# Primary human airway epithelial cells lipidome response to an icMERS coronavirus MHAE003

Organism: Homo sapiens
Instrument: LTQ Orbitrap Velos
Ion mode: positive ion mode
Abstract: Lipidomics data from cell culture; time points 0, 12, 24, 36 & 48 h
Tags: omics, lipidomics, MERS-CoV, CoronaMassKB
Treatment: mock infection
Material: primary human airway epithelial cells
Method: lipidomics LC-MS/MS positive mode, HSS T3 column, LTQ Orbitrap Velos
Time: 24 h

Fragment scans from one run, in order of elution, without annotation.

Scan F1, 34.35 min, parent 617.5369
477.6618, 35
504.5969, 63
505.5341, 89
517.6241, 37
518.6033, 107
529.3796, 39
530.6169, 999
531.5526, 39
554.3424, 30
555.7007, 39
557.6226, 65
559.6767, 83
560.9700, 82
561.5909, 37
572.6901, 54
581.6550, 70
599.5723, 456
600.6138, 155

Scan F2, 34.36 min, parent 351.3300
95.0701, 49
111.1332, 57
123.1187, 105
151.1720, 110
165.1575, 99
179.1912, 73
183.2079, 61
197.2185, 69
207.2656, 120
211.1944, 76
221.2740, 64
225.2643, 76
267.3102, 147
281.3140, 108
295.3411, 118
315.3838, 162
320.3749, 88
333.4110, 999

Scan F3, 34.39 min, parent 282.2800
81.1154, 202
110.1305, 266
123.1461, 131
124.0086, 167
137.1659, 262
141.1354, 142
142.1739, 285
169.0868, 190
208.2378, 343
210.2054, 543
211.0677, 196
212.2508, 671
213.2660, 164
222.2815, 999
239.2965, 461
248.2746, 220
265.9728, 658

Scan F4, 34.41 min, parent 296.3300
95.0796, 609
124.1631, 803
139.1216, 512
156.1237, 501
183.1276, 641
184.2302, 790
190.2021, 291
224.2630, 841
237.2964, 248
253.1461, 754
254.2406, 999

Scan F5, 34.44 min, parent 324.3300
74.0941, 51
95.0922, 156
97.1159, 280
109.0926, 219
123.1217, 158
141.0203, 53
195.1939, 97
212.2475, 49
222.2529, 53
253.3105, 133
264.3126, 280
265.2687, 182
278.1638, 136
279.2782, 318
283.1824, 58
295.2202, 52
306.3678, 999
307.3322, 231

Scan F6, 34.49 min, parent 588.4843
91.8673, 63
174.9150, 54
247.9271, 56
261.0718, 55
320.1643, 51
374.2233, 55
431.2360, 105
487.2956, 179
502.0239, 63
530.1280, 63
530.4312, 999
533.5585, 54
543.3518, 81

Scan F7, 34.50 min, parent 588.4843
475.5510, 171
476.5537, 68
486.6746, 62
500.8289, 46
514.6736, 58
525.6108, 53
528.5939, 65
529.7396, 48
530.7115, 471
532.6351, 71
543.4886, 999
544.5231, 98
552.5836, 59
553.6342, 62
558.6341, 55
569.7596, 102
570.6804, 419
571.6790, 133

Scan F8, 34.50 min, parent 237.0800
116.9679, 524
134.9784, 74
152.9891, 23
195.0359, 999
237.0830, 135

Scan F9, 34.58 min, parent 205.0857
117.1193, 93
123.0217, 202
133.9795, 186
137.1747, 66
144.1678, 86
145.1827, 385
146.1689, 177
149.0160, 999
151.9314, 28
163.1860, 404
164.1835, 39
174.1827, 64
177.2251, 219
178.1636, 161
183.0305, 29
187.2384, 697
203.0976, 86

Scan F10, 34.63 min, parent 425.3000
99.0989, 159
100.0981, 52
123.1639, 28
140.1271, 117
141.1749, 74
219.2759, 83
233.2191, 68
267.2760, 48
285.3371, 35
301.3121, 23
313.3436, 89
341.3829, 247
365.4226, 33
368.4017, 34
369.3486, 999
370.2362, 33
397.4774, 50
408.4397, 23

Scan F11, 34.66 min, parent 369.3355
85.1143, 999
111.1255, 47
123.1271, 26
149.1200, 185
243.1496, 749
243.7923, 125
257.0719, 75
283.3365, 81
309.2291, 92
313.3310, 284
327.3899, 54
337.6579, 104
339.4200, 286
340.3826, 61

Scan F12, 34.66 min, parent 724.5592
116.9677, 37
184.0734, 59
195.0358, 134
518.4066, 152
604.5335, 26
630.5294, 999

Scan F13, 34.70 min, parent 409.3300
125.1574, 21
151.1909, 30
353.4167, 999
354.0796, 83

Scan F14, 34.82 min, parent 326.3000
88.1114, 430
140.1231, 256
140.8728, 71
153.1558, 208
168.1654, 91
229.1836, 170
240.3036, 55
250.2950, 122
265.7598, 133
285.3540, 140
294.3528, 999

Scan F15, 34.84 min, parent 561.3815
441.5069, 86
449.6636, 80
459.5568, 47
476.6690, 51
477.6683, 61
487.5400, 69
497.6849, 44
499.6757, 43
501.6071, 161
503.6595, 264
504.8268, 89
505.5554, 189
515.5370, 107
525.6600, 162
529.6846, 52
542.6490, 402
543.6107, 999
544.5969, 116

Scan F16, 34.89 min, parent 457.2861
247.2995, 25
285.3367, 27
327.3961, 26
328.3842, 32
329.3653, 22
345.3657, 29
383.4427, 43
384.4322, 40
386.6786, 22
397.4037, 58
399.4879, 32
401.3766, 999
402.1879, 64
412.4867, 78
415.6599, 40
426.7461, 40
429.6527, 24
438.7307, 202

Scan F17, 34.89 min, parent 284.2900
283.2111, 7
283.2829, 252
284.1584, 6
284.1870, 8
284.2318, 11
284.2499, 10
284.2949, 999
284.3300, 110

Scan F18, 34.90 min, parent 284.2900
95.9918, 69
139.1685, 70
202.2373, 277
209.2636, 79
210.2088, 72
214.2076, 135
224.2374, 485
226.2862, 190
227.2800, 148
238.1499, 82
239.3023, 297
250.2402, 60
255.1770, 149
267.3311, 999

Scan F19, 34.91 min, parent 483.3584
187.1879, 42
257.2455, 66
297.1326, 36
303.3723, 247
313.3103, 65
325.2415, 98
351.4226, 57
382.4006, 52
397.4732, 112
407.4599, 87
409.4746, 162
427.4369, 228
428.1230, 32
436.7211, 64
448.6707, 86
455.6748, 45
465.5599, 999
466.5244, 322

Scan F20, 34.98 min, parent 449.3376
123.1082, 64
125.1668, 21
179.1004, 32
193.2330, 38
197.1319, 36
205.2300, 27
347.4134, 38
376.4073, 30
389.4724, 207
392.4376, 33
393.3481, 224
403.4929, 74
407.4702, 40
430.6718, 77
431.5269, 999
433.3510, 22

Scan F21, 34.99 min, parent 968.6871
111.0440, 23
171.1378, 180
227.2003, 999
283.2629, 210

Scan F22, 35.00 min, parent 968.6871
227.2660, 999
228.1018, 47
359.3624, 30
950.9104, 66
951.8717, 185

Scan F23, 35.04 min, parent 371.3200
111.0723, 41
129.0735, 287
147.0828, 246
147.9084, 25
241.2597, 220
259.2560, 999
329.3886, 361
336.3233, 24
355.1911, 32

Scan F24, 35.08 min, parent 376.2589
123.1623, 318
124.0373, 117
149.1740, 176
151.1938, 156
234.7468, 126
302.2844, 627
318.3930, 230
320.3235, 340
343.0725, 174
347.6724, 153
359.4039, 999

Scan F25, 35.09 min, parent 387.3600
123.0902, 42
149.1735, 112
163.1875, 45
205.2052, 88
219.1955, 221
233.2551, 132
247.2586, 71
257.3146, 78
259.2781, 49
261.3274, 125
275.3308, 91
285.3176, 49
303.3775, 103
327.3680, 64
331.3164, 379
341.3892, 56
369.4460, 999
370.4079, 274

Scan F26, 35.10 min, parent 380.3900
86.0137, 244
138.1589, 197
152.1693, 163
226.2542, 584
254.2544, 575
268.2892, 937
349.3542, 244
363.4066, 999

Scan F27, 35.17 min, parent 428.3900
144.1042, 21
216.2679, 94
259.1886, 22
270.3066, 53
319.0841, 66
341.1318, 41
343.2805, 24
368.4199, 68
370.3785, 34
371.4428, 27
372.3950, 125
382.3746, 30
383.4301, 51
410.4561, 999
411.4982, 422

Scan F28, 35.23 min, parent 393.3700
109.1377, 111
111.1301, 40
113.1249, 58
123.0877, 80
137.1350, 68
149.0760, 114
150.0451, 57
151.1255, 121
165.1826, 66
193.2255, 54
207.2207, 57
267.2853, 44
280.2439, 75
281.2360, 155
309.3134, 88
335.4135, 630
374.4180, 73
376.3741, 999

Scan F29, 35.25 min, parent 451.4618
140.1672, 999
395.3742, 73
419.7228, 21
433.5334, 307

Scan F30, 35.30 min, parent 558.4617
446.5275, 20
501.7419, 35
539.9791, 60
540.6721, 999
541.5810, 100

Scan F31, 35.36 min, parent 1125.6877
323.3462, 202
531.9221, 277
727.7615, 212
742.9277, 244
794.0431, 195
913.8661, 286
928.1130, 207
964.0925, 300
983.6398, 241
987.4775, 415
995.5679, 260
1012.9779, 251
1013.9880, 416
1041.1362, 287
1066.3160, 536
1081.8702, 411
1095.0142, 204
1108.0997, 999

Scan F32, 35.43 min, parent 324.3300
95.1338, 999
99.0952, 308
107.0128, 247
109.1430, 861
111.9486, 320
121.0434, 290
124.1351, 247
139.1460, 756
156.1822, 766
166.0597, 395
185.1901, 264
264.2788, 495
279.2372, 380
280.2900, 264
283.3535, 428
290.2656, 745

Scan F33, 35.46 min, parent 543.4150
412.6815, 53
423.6628, 62
424.6637, 37
431.4451, 313
455.4388, 33
458.6652, 42
459.5406, 39
480.7199, 45
483.5360, 158
485.5359, 102
486.5285, 57
487.4891, 512
499.5866, 46
501.5844, 47
507.3843, 46
524.7554, 327
525.6780, 999
526.6580, 130

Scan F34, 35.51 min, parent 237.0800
116.9679, 518
134.9784, 73
195.0359, 999
237.0830, 126

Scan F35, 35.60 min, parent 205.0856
79.9441, 22
121.0793, 71
124.9243, 77
135.0698, 399
137.0513, 31
145.1538, 210
145.8682, 26
146.9716, 134
149.1224, 999
149.9504, 48
157.0550, 59
163.1808, 490
163.9499, 89
188.2059, 473

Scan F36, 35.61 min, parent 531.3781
419.4379, 97
471.5240, 44
474.5198, 47
475.4599, 999
476.3728, 42
489.5954, 57
495.6696, 36
514.4647, 43

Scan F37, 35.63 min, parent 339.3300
81.1123, 401
95.1048, 432
111.1153, 759
113.1213, 412
123.1382, 548
137.1372, 745
151.1901, 277
199.2543, 447
211.2483, 410
213.2632, 293
223.2551, 227
256.3194, 865
279.3314, 261
283.3412, 999
307.3455, 465
322.3640, 328

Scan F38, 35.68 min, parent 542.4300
123.1168, 466
124.1200, 230
283.2630, 47
284.2667, 69
285.2697, 30
300.2896, 52
301.2928, 77
302.2953, 28
340.3209, 497
341.3239, 999
342.3270, 548
366.3361, 21
367.3394, 45
368.3420, 23
542.4307, 909

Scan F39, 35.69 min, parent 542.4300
241.2682, 603
242.2536, 486
285.3007, 824
343.1889, 864
369.4394, 106
430.5087, 141
456.4794, 147
482.6560, 178
486.5641, 253
499.5670, 229
506.7681, 97
523.6738, 182
524.6177, 999
525.5942, 123

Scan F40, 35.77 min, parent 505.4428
351.3862, 72
393.3939, 999
394.0368, 47
445.4854, 49
449.3181, 66
459.5254, 27
469.4654, 39
473.5496, 25
487.5525, 345
488.4841, 59

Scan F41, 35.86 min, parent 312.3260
111.0936, 82
152.8331, 21
157.1767, 22
177.1650, 23
198.8951, 37
239.8547, 43
242.2260, 34
253.2377, 45
254.3163, 62
263.3028, 21
294.3458, 999

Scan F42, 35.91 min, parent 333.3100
121.1049, 167
125.1579, 166
137.1038, 338
147.0391, 136
177.2099, 241
193.2385, 549
203.1649, 286
207.2609, 999
221.2643, 853
222.2152, 93
231.2471, 768
250.1609, 127
259.3238, 229
316.2755, 407

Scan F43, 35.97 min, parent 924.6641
111.0441, 26
171.1380, 182
227.2006, 999
283.2632, 193

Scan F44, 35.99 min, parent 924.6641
227.2510, 999
283.3268, 283
839.6937, 21
906.8981, 51
907.8357, 102

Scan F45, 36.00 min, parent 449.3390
109.1304, 29
123.1320, 93
151.1193, 48
165.0967, 46
307.3760, 22
347.3327, 27
349.3597, 38
365.3331, 21
373.4566, 25
375.4592, 36
389.4521, 251
391.4343, 94
393.3255, 113
413.4679, 107
419.5065, 95
430.5169, 105
431.5152, 999
433.3875, 27

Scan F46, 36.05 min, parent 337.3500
85.1141, 171
137.1802, 794
141.0913, 112
151.1859, 999
281.0955, 487
320.3935, 521

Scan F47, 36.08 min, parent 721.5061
184.1272, 524
597.7983, 153
605.8621, 116
606.8998, 240
608.6320, 196
609.7010, 242
623.8328, 387
633.7579, 118
647.6573, 226
661.7682, 313
662.8773, 130
663.7725, 399
665.6985, 125
676.7771, 264
685.7216, 203
702.7311, 306
703.7697, 999
704.8556, 146

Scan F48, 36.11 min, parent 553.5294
441.3322, 196
451.5203, 61
477.6974, 56
479.5830, 85
493.5136, 234
495.5903, 308
496.8989, 246
497.5717, 999
498.6080, 91
508.6071, 113
517.0262, 59
517.8306, 102
518.7171, 64
521.6024, 107
534.8366, 297
535.6752, 824
536.6183, 374
544.9254, 74

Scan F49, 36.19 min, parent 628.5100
473.5722, 85
474.5603, 40
501.5766, 56
512.7491, 23
516.5786, 48
541.7848, 29
542.6534, 999
543.3067, 66
598.6897, 396
599.3820, 23
610.7073, 274
611.6656, 51
613.7053, 29

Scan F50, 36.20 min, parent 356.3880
104.0539, 49
113.1495, 164
141.1750, 72
179.9481, 52
213.0157, 52
244.2075, 61
254.3142, 95
263.3145, 54
267.2316, 59
268.3358, 129
269.2491, 54
297.1870, 56
301.3551, 326
321.3984, 168
328.3255, 999
329.1053, 132
339.3730, 770
341.3489, 56

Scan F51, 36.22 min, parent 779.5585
106.8933, 48
116.1068, 696
134.1729, 50
146.9827, 50
184.0731, 999
185.0775, 114
196.1774, 52
201.9247, 49
283.0195, 77
285.0262, 61
366.3797, 59
426.0208, 46
572.6479, 49
638.4921, 54
640.6853, 49
655.4756, 80
681.5881, 52
773.4453, 55

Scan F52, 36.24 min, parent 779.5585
594.6831, 178
638.7612, 207
649.8909, 156
663.5793, 188
664.6104, 538
681.7344, 274
703.3708, 139
705.8221, 257
719.8813, 424
720.6857, 239
721.7610, 457
723.1176, 150
724.1327, 184
736.5684, 266
757.4600, 146
760.9329, 145
761.8307, 999
762.7631, 306

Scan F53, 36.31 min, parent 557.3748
295.1456, 157
389.1871, 63
445.2499, 832
501.3125, 999
557.3752, 346

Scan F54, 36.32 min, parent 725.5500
106.9166, 56
124.1126, 64
213.9076, 47
390.7276, 49
394.1069, 58
412.9459, 49
501.3054, 66
517.3882, 113
542.4866, 138
558.1149, 56
600.4352, 55
602.0271, 52
605.5400, 112
627.5538, 48
629.5212, 999
630.5218, 115
631.5280, 409
666.4894, 68

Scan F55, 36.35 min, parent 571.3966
412.6894, 100
426.6695, 82
441.4935, 70
489.6860, 83
507.7264, 89
510.8349, 126
512.7176, 84
513.7454, 161
514.5351, 208
515.5775, 549
524.6273, 74
526.6639, 90
529.6437, 91
534.8651, 79
535.7464, 85
552.6747, 552
553.6898, 999
554.6693, 241

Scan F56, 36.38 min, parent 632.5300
364.4497, 23
365.4370, 27
366.4490, 24
432.5155, 100
433.5192, 148
434.5104, 63
462.5142, 25
463.5175, 36
489.5932, 53
502.7080, 21
517.7127, 24
518.6616, 295
519.6229, 999
520.6065, 732
544.7034, 34
545.6804, 133
546.6886, 98
559.6932, 34

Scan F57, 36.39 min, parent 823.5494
287.1517, 134
664.7534, 102
683.6006, 119
700.5206, 126
707.7170, 130
711.7983, 223
725.9230, 125
736.7341, 108
738.7343, 91
763.8771, 441
764.6443, 168
766.0413, 142
779.6862, 98
782.9204, 89
787.7843, 151
788.9221, 142
805.7816, 999
806.5054, 305

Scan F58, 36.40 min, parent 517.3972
362.4419, 72
363.4330, 81
364.4304, 213
388.4559, 32
390.4652, 58
430.7009, 41
431.4811, 999
432.1880, 66
444.5257, 34
461.5135, 228
487.5727, 414
499.5703, 75

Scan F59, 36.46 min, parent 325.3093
99.1330, 157
127.0618, 157
137.1832, 999
184.8279, 209
223.2545, 155
226.0923, 215
251.2995, 161
281.2962, 249

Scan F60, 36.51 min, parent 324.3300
113.1498, 89
124.1339, 152
165.1146, 170
205.2164, 58
207.0029, 96
212.2229, 495
221.2382, 204
226.1539, 164
240.2354, 413
265.3242, 101
267.3095, 85
268.3368, 742
279.3186, 389
291.3640, 144
305.3725, 155
306.3827, 999

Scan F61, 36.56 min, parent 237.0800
116.9680, 520
134.9785, 80
152.9890, 22
195.0360, 999
237.0831, 133

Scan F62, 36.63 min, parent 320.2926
81.1145, 599
148.9253, 287
151.2001, 939
152.1927, 999
158.1939, 354
165.0179, 311
179.0363, 407
235.1335, 228
249.2177, 397
256.2211, 384
260.1942, 301
265.1209, 241
273.7900, 613
285.2732, 643

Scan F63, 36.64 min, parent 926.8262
630.9001, 224
631.7344, 240
666.7419, 167
667.7043, 999
806.9019, 161
813.9886, 148
814.9769, 340
815.9208, 125
839.7804, 112
840.7539, 121
841.7015, 334
842.8588, 99
867.7949, 114
868.9258, 128
884.3458, 100
890.9354, 136
908.6638, 578
909.9122, 375

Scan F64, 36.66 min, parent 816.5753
184.1331, 114
227.2437, 91
283.3333, 174
344.3676, 70
630.8763, 68
631.7802, 952
675.7467, 71
685.7117, 189
686.7457, 48
702.6234, 124
704.8445, 94
757.8494, 53
764.7096, 64
780.9309, 153
782.7720, 974
798.7804, 999
799.7504, 255
808.3110, 96

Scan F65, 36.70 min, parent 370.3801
95.1079, 45
137.1181, 30
138.0130, 25
161.2023, 35
167.2135, 177
195.1704, 57
243.1423, 129
244.1909, 140
252.7513, 36
267.2712, 40
269.2042, 45
286.7736, 60
317.3812, 339
322.6672, 50
328.3625, 43
329.3061, 394
335.4131, 999
336.1131, 107

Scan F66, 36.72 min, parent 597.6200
201.2335, 44
231.1739, 22
251.1901, 96
301.0972, 180
341.2842, 66
475.5501, 65
487.4950, 204
489.5199, 326
490.5032, 21
505.4720, 312
539.6988, 24
541.6220, 67
579.5459, 999
580.7003, 70

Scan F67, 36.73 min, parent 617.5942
199.2276, 125
393.3154, 81
475.5343, 65
504.7869, 72
505.5502, 537
529.7667, 83
543.6833, 79
545.9451, 138
557.6984, 119
559.6376, 213
560.9297, 67
561.6690, 334
572.6342, 287
573.7114, 91
581.8315, 119
585.6673, 89
599.6691, 999
600.6255, 892

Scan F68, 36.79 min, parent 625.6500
369.4345, 47
507.7427, 42
509.6571, 56
549.6827, 74
551.6706, 336
552.6463, 42
565.7061, 999
566.6278, 44
567.6668, 241
568.6588, 71
569.6268, 362
580.2393, 47
580.8699, 83
583.6600, 60
591.7449, 43
607.6693, 554
608.5026, 143
616.5666, 52

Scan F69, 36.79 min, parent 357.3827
156.1744, 478
157.1779, 342
184.2057, 870
185.2094, 844
188.1993, 93
212.2370, 701
213.2405, 999
217.2359, 105
240.2686, 215
241.2712, 494
242.2756, 66
245.2698, 76
272.2961, 90
285.3343, 114
296.3310, 169
302.1832, 83
339.3802, 501
340.3826, 127

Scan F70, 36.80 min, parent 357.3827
149.1795, 380
189.1869, 459
218.2284, 405
257.2737, 818
275.2542, 389
295.3159, 999
303.3429, 968
350.1097, 700

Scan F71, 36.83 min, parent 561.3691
140.1432, 75
307.1087, 92
363.1715, 999
419.2340, 643
421.3996, 33
475.2969, 159
542.4907, 55
543.4899, 25

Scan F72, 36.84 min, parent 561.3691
419.3774, 37
448.5235, 25
475.4350, 960
476.4413, 22
542.7759, 125
543.5106, 999
544.1591, 75

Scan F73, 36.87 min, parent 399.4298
199.1593, 166
200.1255, 21
203.2464, 36
217.2632, 40
219.1881, 25
231.2526, 42
245.2952, 48
255.2560, 173
287.3353, 41
299.3356, 999
337.6952, 27
338.6774, 35
343.4220, 159
355.6972, 44
356.7057, 36
371.6729, 35
380.6881, 94
382.3914, 119

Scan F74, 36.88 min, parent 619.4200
309.3225, 56
409.4569, 52
487.5916, 112
506.6537, 110
507.6990, 159
531.7127, 65
543.6061, 60
545.6693, 92
559.5939, 567
561.4467, 426
562.9459, 124
563.6779, 88
572.8067, 87
574.8734, 65
583.7107, 111
587.1622, 61
601.6675, 999
602.5461, 92
